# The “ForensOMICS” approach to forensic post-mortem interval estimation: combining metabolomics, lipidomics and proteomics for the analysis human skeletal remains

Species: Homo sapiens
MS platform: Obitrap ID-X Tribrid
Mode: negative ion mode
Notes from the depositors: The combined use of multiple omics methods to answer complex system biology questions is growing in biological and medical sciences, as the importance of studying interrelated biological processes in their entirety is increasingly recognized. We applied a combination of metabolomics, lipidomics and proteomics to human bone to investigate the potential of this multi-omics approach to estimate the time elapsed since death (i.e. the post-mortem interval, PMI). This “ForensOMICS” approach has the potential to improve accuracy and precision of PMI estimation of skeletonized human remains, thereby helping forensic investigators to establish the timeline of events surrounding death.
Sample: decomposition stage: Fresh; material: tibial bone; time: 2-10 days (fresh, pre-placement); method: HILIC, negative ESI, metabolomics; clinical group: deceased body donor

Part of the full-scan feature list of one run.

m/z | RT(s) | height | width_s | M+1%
681.356 | 101 | 1.4e5 | 7 | -
555.351 | 101 | 1.4e5 | 8 | -
417.197 | 101 | 1.2e5 | 8 | -
523.250 | 101 | 1.1e5 | 9 | -
471.257 | 101 | 1.1e5 | 15 | -
608.304 | 101 | 1.1e5 | 4 | -
390.162 | 101 | 1.1e5 | 4 | -
385.171 | 101 | 1.0e5 | 8 | -
606.323 | 101 | 9.3e4 | 11 | -
381.263 | 101 | 9.1e4 | 8 | -
570.288 | 101 | 9.1e4 | 9 | -
594.286 | 101 | 8.9e4 | 7 | -
642.344 | 101 | 8.4e4 | 7 | -
390.198 | 101 | 7.5e4 | 2 | -
507.255 | 101 | 7.3e4 | 10 | -
535.249 | 101 | 7.1e4 | 6 | -
614.314 | 101 | 6.9e4 | 7 | -
663.344 | 101 | 6.3e4 | 7 | -
598.317 | 101 | 6.2e4 | 8 | -
458.987 | 101 | 5.8e4 | 5 | -
654.307 | 101 | 5.6e4 | 5 | -
363.165 | 101 | 5.5e4 | 10 | -
512.958 | 102 | 2.4e5 | 5 | -
527.245 | 102 | 1.5e5 | 8 | -
569.292 | 102 | 1.2e5 | 9 | -
626.314 | 102 | 1.0e5 | 6 | -
484.239 | 102 | 1.0e5 | 7 | -
452.213 | 102 | 1.0e5 | 9 | -
518.222 | 102 | 8.0e4 | 8 | -
433.205 | 102 | 7.4e4 | 8 | -
517.240 | 102 | 7.1e4 | 5 | -
727.460 | 102 | 6.9e4 | 5 | -
572.304 | 102 | 6.8e4 | 6 | -
573.286 | 102 | 6.7e4 | 5 | -
494.968 | 102 | 5.9e4 | 4 | -
427.180 | 102 | 5.7e4 | 5 | -
396.969 | 102 | 5.5e4 | 2 | -
364.161 | 102 | 4.7e4 | 7 | -
389.166 | 102 | 4.4e4 | 5 | -
650.314 | 102 | 4.4e4 | 6 | -
555.276 | 103 | 2.1e5 | 7 | -
426.197 | 103 | 1.7e5 | 8 | -
454.229 | 103 | 1.7e5 | 8 | -
499.251 | 103 | 1.6e5 | 8 | -
543.276 | 103 | 1.3e5 | 8 | -
355.160 | 103 | 1.3e5 | 8 | -
458.224 | 103 | 1.3e5 | 7 | -
539.281 | 103 | 1.2e5 | 8 | -
367.160 | 103 | 1.1e5 | 7 | -
438.197 | 103 | 1.1e5 | 7 | -
600.298 | 103 | 1.1e5 | 7 | -
610.319 | 103 | 9.8e4 | 5 | -
634.318 | 103 | 9.8e4 | 5 | -
488.233 | 103 | 9.7e4 | 8 | -
611.310 | 103 | 9.3e4 | 6 | -
397.170 | 103 | 9.3e4 | 7 | -
506.987 | 103 | 9.3e4 | 4 | -
371.155 | 103 | 8.9e4 | 8 | -
448.196 | 103 | 8.7e4 | 5 | -
537.266 | 103 | 8.4e4 | 12 | -
656.361 | 103 | 8.2e4 | 4 | -
531.277 | 103 | 7.9e4 | 6 | -
453.245 | 103 | 7.8e4 | 8 | -
499.288 | 103 | 7.8e4 | 9 | -
502.250 | 103 | 7.6e4 | 4 | -
383.155 | 103 | 7.4e4 | 7 | -
388.182 | 103 | 6.7e4 | 11 | -
411.186 | 103 | 6.0e4 | 8 | -
431.227 | 103 | 5.3e4 | 9 | -
408.223 | 103 | 5.0e4 | 11 | -
368.228 | 103 | 4.8e4 | 6 | -
627.340 | 103 | 4.5e4 | 2 | -
571.380 | 103 | 4.3e4 | 5 | -
410.202 | 103 | 2.2e5 | 8 | -
557.292 | 103 | 1.5e5 | 7 | -
529.261 | 103 | 1.4e5 | 8 | -
468.244 | 103 | 1.4e5 | 5 | -
527.282 | 103 | 1.3e5 | 7 | -
387.186 | 103 | 1.3e5 | 7 | -
431.212 | 103 | 1.1e5 | 6 | -
422.202 | 103 | 1.1e5 | 7 | -
392.975 | 103 | 9.4e4 | 4 | -
529.298 | 103 | 9.2e4 | 6 | -
514.250 | 103 | 9.1e4 | 5 | -
501.267 | 103 | 9.0e4 | 7 | -
491.213 | 103 | 8.6e4 | 6 | -
429.196 | 103 | 7.5e4 | 7 | -
516.265 | 103 | 7.3e4 | 4 | -
543.313 | 103 | 7.1e4 | 7 | -
378.176 | 103 | 6.5e4 | 5 | -
483.293 | 103 | 5.8e4 | 7 | -
393.175 | 103 | 5.6e4 | 6 | -
534.317 | 103 | 4.7e4 | 3 | -
379.196 | 103 | 4.1e4 | 8 | -
398.203 | 104 | 2.1e5 | 8 | -
355.228 | 104 | 2.0e5 | 5 | 26
424.218 | 104 | 1.9e5 | 7 | -
426.234 | 104 | 1.9e5 | 5 | -
385.207 | 104 | 1.9e5 | 7 | -
412.218 | 104 | 1.9e5 | 7 | -
353.181 | 104 | 1.9e5 | 7 | -
369.176 | 104 | 1.9e5 | 6 | -
472.239 | 104 | 1.7e5 | 7 | -
440.213 | 104 | 1.7e5 | 9 | -
414.197 | 104 | 1.6e5 | 8 | -
456.244 | 104 | 1.6e5 | 6 | -
470.260 | 104 | 1.6e5 | 6 | -
399.186 | 104 | 1.5e5 | 7 | -
458.260 | 104 | 1.4e5 | 5 | -
398.239 | 104 | 1.3e5 | 5 | -
486.255 | 104 | 1.3e5 | 7 | -
396.223 | 104 | 1.3e5 | 8 | -
541.298 | 104 | 1.3e5 | 7 | -
562.954 | 104 | 1.1e5 | 5 | -
384.223 | 104 | 1.1e5 | 6 | -
414.234 | 104 | 1.1e5 | 5 | -
397.207 | 104 | 1.0e5 | 8 | -
571.308 | 104 | 1.0e5 | 10 | -
415.181 | 104 | 1.0e5 | 7 | -
483.256 | 104 | 1.0e5 | 8 | -
513.266 | 104 | 9.9e4 | 11 | -
553.297 | 104 | 9.4e4 | 7 | -
585.323 | 104 | 9.2e4 | 8 | -
515.282 | 104 | 9.1e4 | 7 | -
361.237 | 104 | 8.9e4 | 7 | -
512.271 | 104 | 8.6e4 | 4 | -
566.292 | 104 | 8.6e4 | 8 | -
535.018 | 104 | 7.6e4 | 8 | -
389.203 | 104 | 7.5e4 | 5 | -
446.224 | 104 | 7.5e4 | 9 | -
394.208 | 104 | 7.4e4 | 7 | -
374.203 | 104 | 7.3e4 | 5 | -
467.262 | 104 | 7.3e4 | 9 | -
517.261 | 104 | 7.3e4 | 7 | -
436.217 | 104 | 6.9e4 | 6 | -
425.201 | 104 | 6.2e4 | 5 | -
407.191 | 104 | 5.9e4 | 5 | -
506.223 | 104 | 5.7e4 | 5 | -
362.192 | 104 | 5.7e4 | 6 | -
375.165 | 104 | 4.5e4 | 8 | -
488.270 | 104 | 4.5e4 | 6 | -
373.207 | 104 | 2.0e5 | 8 | -
357.176 | 104 | 1.9e5 | 7 | -
497.271 | 104 | 1.8e5 | 7 | -
401.202 | 104 | 1.8e5 | 5 | -
370.208 | 104 | 1.7e5 | 7 | -
444.244 | 104 | 1.6e5 | 6 | -
442.229 | 104 | 1.6e5 | 8 | -
416.213 | 104 | 1.5e5 | 7 | 27
382.208 | 104 | 1.4e5 | 8 | -
495.256 | 104 | 1.2e5 | 9 | -
438.234 | 104 | 1.1e5 | 6 | -
500.271 | 104 | 1.0e5 | 7 | -
410.239 | 104 | 1.0e5 | 7 | -
521.271 | 104 | 1.0e5 | 8 | -
403.218 | 104 | 9.9e4 | 4 | -
453.210 | 104 | 9.9e4 | 12 | -
380.192 | 104 | 9.8e4 | 7 | -
429.233 | 104 | 9.5e4 | 11 | -
497.332 | 104 | 9.3e4 | 4 | -
427.217 | 104 | 9.0e4 | 7 | -
469.277 | 104 | 8.4e4 | 6 | -
451.195 | 104 | 8.0e4 | 12 | -
395.191 | 104 | 7.8e4 | 7 | -
381.176 | 104 | 7.7e4 | 9 | -
487.253 | 104 | 7.0e4 | 14 | -
594.322 | 104 | 6.7e4 | 7 | -
597.324 | 104 | 6.7e4 | 3 | -
484.276 | 104 | 6.6e4 | 5 | -
482.260 | 104 | 6.5e4 | 9 | -
623.450 | 104 | 6.4e4 | 5 | -
424.254 | 104 | 6.1e4 | 7 | -
586.322 | 104 | 5.8e4 | 9 | -
360.176 | 104 | 5.2e4 | 9 | -
429.213 | 104 | 4.9e4 | 4 | -
501.305 | 104 | 4.9e4 | 7 | -
359.192 | 105 | 2.0e5 | 5 | -
440.249 | 105 | 1.4e5 | 7 | -
383.192 | 105 | 1.3e5 | 6 | -
430.229 | 105 | 1.3e5 | 8 | -
525.302 | 105 | 1.2e5 | 6 | -
388.170 | 105 | 9.7e4 | 6 | -
413.202 | 105 | 9.7e4 | 9 | -
511.287 | 105 | 9.7e4 | 5 | -
400.218 | 105 | 9.1e4 | 7 | -
523.287 | 105 | 8.8e4 | 11 | -
496.275 | 105 | 8.7e4 | 9 | -
452.249 | 105 | 8.6e4 | 5 | -
387.223 | 105 | 8.4e4 | 7 | -
388.218 | 105 | 8.3e4 | 9 | -
711.464 | 105 | 8.1e4 | 5 | -
466.228 | 105 | 7.7e4 | 9 | -
527.318 | 105 | 6.8e4 | 12 | -
643.495 | 105 | 6.5e4 | 6 | -
539.319 | 105 | 5.9e4 | 4 | -
555.313 | 105 | 5.9e4 | 12 | -
427.197 | 105 | 5.8e4 | 5 | -
481.277 | 105 | 5.7e4 | 7 | -
653.362 | 105 | 5.1e4 | 3 | -
372.175 | 105 | 4.5e4 | 3 | -
